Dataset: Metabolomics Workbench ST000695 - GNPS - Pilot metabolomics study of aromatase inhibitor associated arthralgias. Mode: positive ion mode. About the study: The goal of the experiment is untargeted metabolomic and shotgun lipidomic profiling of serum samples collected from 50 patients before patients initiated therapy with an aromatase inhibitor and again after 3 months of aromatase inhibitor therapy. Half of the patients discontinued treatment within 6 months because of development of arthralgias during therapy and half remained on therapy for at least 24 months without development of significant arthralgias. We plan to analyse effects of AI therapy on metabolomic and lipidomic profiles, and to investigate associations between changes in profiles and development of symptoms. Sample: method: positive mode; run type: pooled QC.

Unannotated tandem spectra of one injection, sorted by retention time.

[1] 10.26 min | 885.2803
264.2694:17 561.4904:5 563.5001:41 564.5099:7 573.4907:12 575.5042:35 576.5045:12 577.5177:7 579.8166:6 580.8275:45 581.8327:20 585.4852:15 586.5855:14 587.5010:26 589.5159:20 597.4861:13 599.5016:39 600.5141:14 601.5187:12 611.4944:5 612.8818:25 613.5161:7 613.8848:11 625.5181:7 866.8311:85 867.7476:20 867.8382:5 885.2863:100

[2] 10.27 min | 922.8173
201.1638:2 203.1793:4 269.2260:5 285.2213:3 287.2370:7 313.2573:7 337.2738:7 339.2891:10 575.5021:52 577.5172:14 599.4990:8 601.5176:100 603.5327:38 621.4858:4 623.5020:47 625.5178:48 627.5313:5 649.5176:27 651.5319:5 887.7473:4 905.7570:52 919.8201:4

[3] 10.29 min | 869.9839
523.4577:36 535.4682:91 549.4742:25 551.5008:49 554.5226:12 563.4987:100 571.4740:19 572.5579:76 572.5936:50 599.4805:39 624.5230:39 852.7386:15 852.8273:92

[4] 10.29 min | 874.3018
261.2214:2 263.2369:3 573.4880:14 574.4919:31 575.5027:51 576.5062:100 577.5154:19 578.5217:23 599.5041:30 600.5070:75 601.5153:14 602.5226:19 603.5276:2 838.7359:4 856.7465:32 857.7499:5

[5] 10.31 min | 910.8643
203.1802:4 262.2525:7 264.2675:6 269.2268:4 287.2390:7 313.2608:4 337.2743:4 339.2882:6 563.5040:17 575.5023:7 577.5187:29 587.5039:7 589.5174:100 591.5356:10 599.5010:9 601.5166:16 603.5310:7 611.5023:34 612.6061:16 613.5187:22 623.5038:18 625.5176:20 630.6168:4 637.5170:22 651.5292:7 875.7506:4 892.8461:83 893.7573:50

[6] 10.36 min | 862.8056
561.4866:19 562.4904:65 563.4960:100 564.5060:95 565.5099:99 566.5217:3 567.5253:4 574.4904:10 575.4998:26 576.5064:44 577.5099:50 578.5209:5 579.5241:5 587.5035:11 588.5057:49 589.5102:61 590.5209:16 591.5258:20 601.5182:14 602.5200:55 603.5256:70 604.5384:9 605.5405:12 827.7368:6 845.7484:32 860.0067:5

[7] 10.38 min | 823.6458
521.4557:2 522.4595:4 523.4724:52 524.4755:73 549.4874:74 550.4903:100 551.5029:19 552.5071:36 577.5190:37 578.5221:70 606.5516:2 806.7289:4 821.1139:3

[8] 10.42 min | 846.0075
145.1001:5 184.0782:27 215.1780:9 245.2231:10 257.2325:3 369.3479:53 369.3672:37 546.4590:15 546.5580:15 546.5720:5 548.4684:35 548.5802:30 549.4902:20 573.4904:10 577.5125:21 578.5457:5 600.5031:5 787.5903:100 787.6459:54 828.8093:84 828.8350:6

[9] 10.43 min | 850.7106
549.4863:18 550.4911:54 551.4955:62 552.5060:36 553.5092:36 575.5028:26 576.5063:87 577.5098:100 578.5215:31 579.5246:36 604.5385:9 605.5396:13 833.7458:6 848.0425:3

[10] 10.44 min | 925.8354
203.1794:5 269.2259:6 287.2368:8 288.2409:4 313.2574:4 337.2745:3 339.2903:8 340.2930:4 341.3053:3 575.5023:3 576.5060:4 577.5169:14 578.5212:22 601.5175:5 602.5215:9 603.5340:54 604.5383:100 623.5015:6 624.5034:15 625.5181:26 626.5226:55 627.5320:8 628.5367:19 651.5334:10 652.5366:27 890.7659:5 908.7787:58 922.8273:3

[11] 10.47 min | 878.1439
263.2377:2 264.2400:2 265.2507:2 575.5001:13 576.5049:47 577.5104:97 578.5159:100 579.5244:73 580.5276:55 601.5173:10 602.5209:39 603.5254:87 604.5287:77 605.5416:9 606.5414:8 842.7586:3 860.7668:22

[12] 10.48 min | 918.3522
611.8967:2 612.8845:19 613.8890:100 614.8969:18 918.3475:74
